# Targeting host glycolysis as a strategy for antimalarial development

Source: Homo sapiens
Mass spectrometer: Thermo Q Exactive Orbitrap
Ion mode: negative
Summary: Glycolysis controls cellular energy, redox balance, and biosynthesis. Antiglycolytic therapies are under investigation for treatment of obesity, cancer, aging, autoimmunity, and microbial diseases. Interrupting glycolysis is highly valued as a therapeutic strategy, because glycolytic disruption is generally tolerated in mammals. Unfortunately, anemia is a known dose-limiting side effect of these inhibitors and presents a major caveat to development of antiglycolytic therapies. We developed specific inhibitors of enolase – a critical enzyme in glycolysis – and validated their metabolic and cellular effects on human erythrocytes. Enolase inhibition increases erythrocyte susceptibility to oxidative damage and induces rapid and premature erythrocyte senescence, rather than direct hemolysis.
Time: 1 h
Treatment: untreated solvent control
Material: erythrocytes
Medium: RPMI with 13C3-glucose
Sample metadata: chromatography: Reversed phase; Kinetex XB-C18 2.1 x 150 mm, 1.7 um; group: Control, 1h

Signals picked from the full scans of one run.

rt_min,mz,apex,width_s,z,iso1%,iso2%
1.39,516.951,8.5e4,3,-,-,-
1.39,338.968,5.5e4,3,-,-,-
1.39,485.003,5.2e4,3,-,-,-
1.39,322.000,5.0e4,9,-,-,-
1.39,473.307,4.5e4,10,-,-,-
1.39,340.064,4.4e4,3,-,-,-
1.39,598.953,4.4e4,3,-,-,-
1.39,141.023,4.3e4,11,-,-,-
1.39,337.054,4.1e4,10,-,-,-
1.39,337.974,4.0e4,3,-,-,-
1.39,276.949,3.6e4,9,-,-,-
1.39,486.961,3.6e4,3,-,-,-
1.39,306.026,3.3e4,3,-,-,-
1.39,227.101,3.0e4,9,-,-,-
1.39,373.010,2.6e4,3,-,-,-
1.39,127.995,2.3e4,3,-,-,-
1.40,283.028,4.7e5,10,1,16,12
1.40,99.005,3.0e5,8,-,-,-
1.40,194.946,1.6e5,17,-,-,-
1.40,381.005,1.5e5,5,1,21,-
1.40,365.031,1.2e5,4,-,-,-
1.40,278.986,1.1e5,3,-,-,-
1.40,176.962,1.1e5,6,-,-,-
1.40,181.008,1.1e5,4,-,-,-
1.40,314.905,1.0e5,4,-,-,-
1.40,298.931,1.0e5,5,-,-,-
1.40,463.009,9.6e4,4,-,-,-
1.40,146.972,9.0e4,6,-,-,-
1.40,376.963,8.5e4,3,-,-,-
1.40,396.979,8.4e4,4,-,-,-
1.40,196.982,8.3e4,4,-,-,-
1.40,294.960,7.7e4,3,-,-,-
1.40,392.937,7.4e4,3,-,-,-
1.40,478.982,7.0e4,4,-,-,-
1.40,230.046,7.0e4,3,-,-,-
1.40,360.989,6.8e4,3,-,-,-
1.40,396.908,6.7e4,3,-,-,-
1.40,236.065,5.6e4,5,-,-,-
1.40,263.012,5.2e4,3,-,-,-
1.40,262.955,5.2e4,3,-,-,-
1.40,366.990,4.3e4,4,-,-,-
1.40,162.946,4.2e4,4,-,-,-
1.40,338.929,4.1e4,3,-,-,-
1.40,142.995,3.9e4,3,-,-,-
1.40,246.020,3.9e4,3,-,-,-
1.40,260.975,3.9e4,9,-,-,-
1.40,450.922,3.8e4,3,-,-,-
1.40,284.916,3.0e4,3,-,-,-
1.40,271.081,3.0e4,3,-,-,-
1.40,256.966,2.6e4,3,-,-,-
1.40,412.882,2.6e4,3,-,-,-
1.40,280.043,2.5e4,6,-,-,-
1.42,60.016,2.6e6,3,-,-,-
1.42,212.090,4.7e5,4,-,-,-
1.42,299.002,2.0e5,6,1,21,22
1.42,198.074,1.7e5,5,-,-,-
1.42,114.979,1.4e5,9,-,-,-
1.42,158.969,6.6e4,4,-,-,-
1.42,278.043,5.9e4,3,-,-,-
1.42,180.960,4.8e4,9,-,-,-
1.42,278.929,4.3e4,3,-,-,-
1.42,216.928,4.1e4,11,-,-,-
1.42,84.989,3.4e4,12,-,-,-
1.42,128.994,2.5e4,4,-,-,-
1.43,180.065,7.4e5,5,1,9,-
1.43,228.064,2.8e5,4,1,11,-
1.43,214.048,1.0e5,4,-,-,-
1.43,262.069,5.9e4,3,-,-,-
1.43,454.238,4.7e4,9,-,-,-
1.43,276.937,4.6e4,7,-,-,-
1.43,178.050,4.0e4,4,-,-,-
1.43,218.022,3.0e4,3,-,-,-
1.43,201.014,2.8e4,4,-,-,-
1.43,214.918,2.8e4,7,-,-,-
1.43,248.036,2.5e4,6,-,-,-
1.43,160.060,2.0e4,7,-,-,-
1.43,100.963,1.8e4,9,-,-,-
1.44,130.086,5.7e6,6,1,7,-
1.44,132.922,4.6e4,13,-,-,-
1.44,284.986,4.3e4,13,-,-,-
1.44,258.083,4.2e4,5,-,-,-
1.44,260.963,4.1e4,8,-,-,-
1.44,266.020,3.8e4,4,-,-,-
1.44,196.934,3.4e4,7,-,-,-
1.44,100.932,3.3e4,4,-,-,-
1.44,241.017,3.3e4,9,-,-,-
1.44,79.984,3.1e4,10,-,-,-
1.44,170.079,3.1e4,5,-,-,-
1.44,113.925,3.0e4,5,-,-,-
1.44,250.046,2.9e4,4,-,-,-
1.44,232.902,2.7e4,7,-,-,-
1.44,373.209,2.4e4,4,-,-,-
1.44,370.076,2.2e4,4,-,-,-
1.44,98.972,1.9e4,10,-,-,-
1.44,256.992,1.7e4,3,-,-,-
1.44,134.924,1.7e4,13,-,-,-
1.44,236.052,1.6e4,3,-,-,-
1.44,96.965,1.6e4,6,-,-,-
1.45,94.979,1.1e6,6,-,-,-
1.45,187.009,8.0e5,11,1,3,17
1.45,134.969,2.6e4,7,-,-,-
1.45,329.021,2.2e4,7,-,-,-
1.45,118.950,1.5e4,29,-,-,-
1.45,96.971,1.4e4,8,-,-,-
1.46,201.025,4.4e6,15,1,10,14
1.46,272.099,1.5e5,6,1,16,18
1.46,178.959,1.1e5,9,1,14,-
1.46,85.039,8.7e4,21,-,-,-
1.46,188.009,8.5e4,11,1,17,-
1.46,238.981,8.1e4,10,-,-,-
1.46,160.934,7.8e4,11,-,-,-
1.46,343.037,6.9e4,8,1,27,30
1.46,157.034,3.1e4,10,-,-,-
1.46,354.061,1.7e4,9,-,-,-
1.46,303.023,1.6e4,6,-,-,-
1.46,611.144,1.5e4,4,-,-,-
1.46,118.979,1.5e4,4,-,-,-
1.46,82.016,1.3e4,4,-,-,-
1.46,161.934,1.1e4,6,-,-,-
1.46,177.091,1.0e4,7,-,-,-
1.48,60.016,2.4e6,2,-,-,-
1.48,159.014,3.9e5,13,1,11,13
1.48,347.039,1.1e5,15,1,15,-
1.48,172.993,9.3e4,7,-,-,-
1.48,236.992,8.6e4,13,-,-,-
1.48,144.998,6.6e4,8,-,-,-
1.48,117.003,5.3e4,13,-,-,-
1.48,206.981,4.0e4,7,-,-,-
1.48,301.026,3.7e4,7,-,-,-
1.48,198.944,3.5e4,10,-,-,-
1.48,359.014,2.7e4,13,-,-,-
1.48,147.029,2.3e4,22,-,-,-
1.48,192.957,2.3e4,22,-,-,-
1.48,154.914,2.2e4,4,-,-,-
1.48,222.976,2.0e4,10,-,-,-
1.48,261.038,1.9e4,13,-,-,-
1.48,376.987,1.7e4,11,-,-,-
1.48,164.943,1.7e4,7,-,-,-
1.48,183.076,1.7e4,4,-,-,-
1.48,224.965,1.6e4,6,-,-,-
1.48,287.011,1.5e4,4,-,-,-
1.48,320.971,1.3e4,3,-,-,-
1.48,240.978,1.2e4,7,-,-,-
1.48,209.057,1.1e4,5,-,-,-
1.49,220.997,1.3e5,8,-,-,-
1.49,346.055,4.4e4,12,-,-,-
1.49,174.001,3.4e4,8,-,-,-
1.50,78.984,3.4e6,7,1,1,5
1.50,63.961,1.2e6,14,-,-,-
1.50,65.957,5.8e4,14,-,-,-
1.50,179.910,3.5e4,8,-,-,-
1.50,240.969,2.9e4,6,-,-,-
1.50,222.994,2.4e4,8,-,-,-
1.50,150.888,2.2e4,10,-,-,-
1.50,135.970,1.8e4,10,-,-,-
1.50,377.985,1.3e4,10,-,-,-
1.50,198.931,1.1e4,5,-,-,-
1.51,178.910,2.6e5,8,-,-,-
1.51,96.958,1.8e5,10,-,-,-
1.51,96.975,1.2e5,5,-,-,-
1.51,117.995,7.9e4,5,-,-,-
1.51,80.963,5.3e4,6,-,-,-
1.51,93.971,3.8e4,6,-,-,-
1.51,109.990,3.2e4,5,-,-,-
1.51,95.983,3.0e4,5,-,-,-
1.51,163.886,3.0e4,8,-,-,-
1.51,125.961,2.8e4,5,-,-,-
1.51,119.975,2.7e4,4,-,-,-
1.51,210.900,2.6e4,8,-,-,-
1.51,95.951,2.6e4,5,-,-,-
1.51,95.979,2.5e4,10,-,-,-
1.51,121.990,2.1e4,5,-,-,-
1.51,136.006,1.9e4,8,-,-,-
1.51,152.001,1.8e4,16,-,-,-
1.51,349.046,1.6e4,11,-,-,-
1.51,118.991,1.4e4,5,-,-,-
1.51,254.948,1.2e4,7,-,-,-
1.51,175.017,1.1e4,4,-,-,-
1.51,125.023,9.4e3,6,-,-,-
1.53,60.016,1.7e6,5,-,-,-
1.53,105.018,3.0e4,11,-,-,-
1.53,255.945,1.9e4,6,-,-,-
1.53,60.987,1.7e4,11,-,-,-
1.53,125.949,1.2e4,3,-,-,-
1.54,216.853,1.4e5,8,-,-,-
1.54,217.853,4.0e4,8,-,-,-
1.54,335.975,1.8e4,13,-,-,-
1.54,214.859,1.7e4,8,-,-,-
1.54,116.931,1.4e4,11,-,-,-
1.55,118.931,1.2e4,19,-,-,-
1.56,159.938,4.0e4,12,-,-,-
1.56,288.076,3.4e4,5,-,-,-
1.56,130.090,3.2e4,4,-,-,-
1.56,174.933,2.4e4,15,-,-,-
1.56,230.088,1.6e4,10,-,-,-
1.56,174.946,1.5e4,38,-,-,-
1.56,116.931,1.3e4,7,-,-,-
1.58,60.016,2.0e6,6,-,-,-
1.58,180.065,4.1e5,4,1,9,-
1.58,131.089,3.3e5,5,-,-,-
1.58,158.938,2.0e5,13,-,-,-
1.58,170.079,3.8e4,4,-,-,-
1.58,307.047,2.5e4,7,-,-,-
1.58,130.082,2.4e4,4,-,-,-
1.58,306.049,2.0e4,4,-,-,-
1.58,146.081,1.6e4,5,-,-,-
1.58,274.096,1.6e4,4,-,-,-
1.58,188.045,1.4e4,3,-,-,-
1.58,111.044,1.0e4,16,-,-,-
1.58,238.989,1.0e4,5,-,-,-
1.59,118.925,4.2e4,20,-,-,-
1.59,130.081,3.3e4,4,-,-,-
1.59,196.894,2.1e4,14,-,-,-
1.59,217.020,1.2e4,18,-,-,-
1.59,168.077,1.2e4,30,-,-,-
1.59,214.905,1.1e4,43,-,-,-
1.59,141.010,9.6e3,30,-,-,-
1.60,68.013,1.4e6,9,-,-,-
1.60,83.023,1.2e6,3,-,-,-
1.60,85.003,7.1e5,7,-,-,-
1.60,75.007,6.7e5,11,-,-,-
1.60,133.013,3.6e4,18,-,-,-
1.60,254.958,2.0e4,28,-,-,-
1.60,278.044,1.3e4,3,-,-,-
1.60,115.002,1.1e4,14,-,-,-
1.60,269.248,1.1e4,7,-,-,-
1.61,194.937,1.5e4,29,-,-,-
1.63,373.209,1.2e4,8,-,-,-
1.65,60.016,1.5e6,3,-,-,-
1.70,187.071,1.1e4,5,-,-,-
1.72,235.978,4.1e4,24,-,-,-
1.72,178.050,2.6e4,10,-,-,-
1.72,83.032,1.0e4,13,-,-,-
1.73,60.016,1.5e6,5,-,-,-
1.73,136.050,8.1e4,15,-,-,-
1.76,85.003,7.2e5,9,-,-,-
1.76,75.007,6.9e5,9,-,-,-
1.76,98.023,6.2e5,15,-,-,-
1.76,72.991,4.1e5,15,-,-,-
1.76,106.979,9.8e3,14,-,-,-
1.78,83.023,1.1e6,4,-,-,-
1.81,68.012,1.5e6,3,-,-,-
1.81,83.023,1.3e6,3,-,-,-
1.81,85.003,8.7e5,4,-,-,-
1.81,96.968,8.3e5,5,-,-,-
1.81,75.007,7.5e5,5,-,-,-
1.81,98.023,6.9e5,5,-,-,-
1.81,89.023,5.1e5,5,-,-,-
1.81,72.991,4.4e5,5,-,-,-
1.81,74.023,2.7e5,6,-,-,-
1.81,136.050,9.8e4,4,-,-,-
1.81,134.023,9.9e3,80,-,-,-
1.82,60.016,1.3e6,5,-,-,-
1.82,141.015,9.2e5,5,-,-,-
1.85,157.011,9.8e3,23,-,-,-
1.86,68.013,1.4e6,6,-,-,-
1.86,138.055,1.6e5,8,1,10,-
1.87,187.071,9.7e3,47,-,-,-
1.89,182.045,1.2e4,14,-,-,-
1.90,68.012,1.4e6,7,-,-,-
1.90,60.016,1.4e6,4,1,1,-
1.90,134.895,1.6e4,24,-,-,-
1.91,222.120,1.1e4,35,-,-,-
1.93,60.016,1.4e6,9,1,1,-
1.97,75.007,7.5e5,4,-,-,-
1.97,219.007,1.2e4,56,-,-,-
1.99,60.016,1.2e6,2,-,-,-
2.01,129.065,9.8e3,27,-,-,-
2.02,68.012,1.4e6,6,-,-,-
2.02,83.023,1.2e6,6,-,-,-
2.02,85.003,8.2e5,6,-,-,-
2.03,60.016,1.4e6,9,-,-,-
2.03,74.023,2.4e5,14,-,-,-
2.06,190.053,2.0e4,11,-,-,-
2.09,136.050,9.5e4,16,-,-,-
2.09,61.019,1.6e4,10,-,-,-
2.10,74.023,2.4e5,4,-,-,-
2.10,137.045,1.1e4,61,-,-,-
2.10,434.266,9.6e3,45,-,-,-
2.11,75.007,7.6e5,3,-,-,-
2.11,96.968,5.3e5,9,-,-,-
2.13,83.023,1.1e6,4,-,-,-
2.14,85.003,7.7e5,9,-,-,-
2.17,60.016,1.2e6,4,-,-,-
2.21,74.023,2.2e5,5,-,-,-
2.23,60.016,1.4e6,5,-,-,-
2.23,83.023,1.2e6,7,-,-,-
2.23,75.007,8.0e5,11,-,-,-
2.23,72.991,4.5e5,29,-,-,-
2.30,60.016,1.2e6,4,-,-,-
2.33,60.016,1.2e6,3,-,-,-
2.35,68.013,1.2e6,6,-,-,-
2.38,89.023,4.7e5,14,-,-,-
2.38,96.968,4.4e5,18,-,-,-
2.38,74.023,2.5e5,7,-,-,-
2.39,269.248,9.6e3,64,-,-,-
2.41,134.895,1.5e4,5,-,-,-
2.42,83.023,1.2e6,11,-,-,-
2.42,85.003,8.2e5,9,-,-,-
2.42,75.007,7.7e5,6,-,-,-
2.45,68.012,1.5e6,7,-,-,-
2.45,60.016,1.4e6,7,-,-,-
2.45,136.050,9.2e4,9,-,-,-
2.46,246.074,1.5e4,23,-,-,-
2.49,60.016,1.2e6,3,-,-,-
2.50,196.061,1.0e4,30,-,-,-
2.51,83.023,1.2e6,4,-,-,-
2.51,85.003,8.1e5,5,-,-,-
2.51,164.070,5.7e5,27,1,10,-
2.52,147.044,2.5e4,27,-,-,-
2.55,68.012,1.5e6,6,-,-,-
2.55,75.007,7.9e5,5,-,-,-
2.55,98.023,7.1e5,17,-,-,-
2.55,136.050,9.4e4,10,-,-,-
2.58,60.016,1.2e6,5,-,-,-
2.60,68.012,1.4e6,7,-,-,-
2.60,85.003,7.8e5,5,-,-,-
2.60,60.018,2.2e4,3,-,-,-
2.63,109.022,9.6e3,3,-,-,-
2.66,75.007,8.0e5,9,-,-,-
2.66,98.023,7.1e5,7,-,-,-
2.66,74.023,2.5e5,9,-,-,-
2.67,60.016,1.4e6,9,-,-,-
2.67,72.991,4.7e5,22,-,-,-
2.68,106.979,1.0e4,49,-,-,-
2.70,207.105,9.9e3,29,-,-,-
2.75,68.012,1.6e6,9,-,-,-
2.75,83.023,1.3e6,21,-,-,-
2.75,85.003,9.1e5,5,-,-,-
2.75,75.007,8.3e5,7,-,-,-
2.75,136.050,1.1e5,8,-,-,-
2.76,60.016,1.5e6,5,-,-,-
2.78,143.020,1.0e4,71,-,-,-
2.79,147.040,9.9e3,73,-,-,-
2.82,237.974,1.1e4,10,-,-,-
2.83,85.003,9.1e5,9,-,-,-
2.83,74.023,2.7e5,11,-,-,-
2.83,91.028,1.1e5,88,-,-,-
2.83,136.050,1.0e5,5,-,-,-
2.83,60.018,2.4e4,6,-,-,-
2.83,61.019,2.0e4,41,-,-,-
2.89,65.997,3.2e5,84,-,-,-
2.89,136.050,9.6e4,4,-,-,-
2.91,60.016,1.3e6,3,-,-,-
2.95,60.018,2.4e4,6,-,-,-
2.96,68.013,1.4e6,4,-,-,-
